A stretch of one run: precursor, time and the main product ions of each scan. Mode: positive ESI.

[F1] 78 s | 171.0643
Peak,Mass,I(rel) (%)
1,84.9583,6
2,113.0598,4
3,133.9799,9
4,142.9856,16
5,152.9518,7
6,159.0465,6
7,171.0631,100

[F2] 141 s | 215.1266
Peak,Mass,I(rel) (%)
1,84.9583,15
2,102.9686,4
3,125.9880,9
4,133.9780,6
5,142.9864,12
6,143.9892,10
7,144.9865,5
8,162.0087,5
9,200.9504,8
10,209.9539,6
11,215.1254,100

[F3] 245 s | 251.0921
Peak,Mass,I(rel) (%)
1,191.0673,100
2,191.9437,6
3,192.0697,12
4,198.9314,6
5,200.9477,14
6,234.9525,19
7,248.9429,5
8,249.1131,10
9,251.0889,13

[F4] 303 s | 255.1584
Peak,Mass,I(rel) (%)
1,232.9320,6
2,234.9486,14
3,239.9379,5
4,252.9534,16
5,255.1555,100

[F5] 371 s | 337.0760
Peak,Mass,I(rel) (%)
1,186.0326,2
2,187.0271,1
3,195.0360,3
4,196.0341,1
5,223.0559,1
6,225.0432,2
7,276.9099,1
8,294.9181,2
9,295.9169,1
10,299.0551,1
11,312.9275,1
12,314.9212,1
13,335.0593,1
14,337.0745,100

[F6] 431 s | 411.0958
Peak,Mass,I(rel) (%)
1,411.0927,100
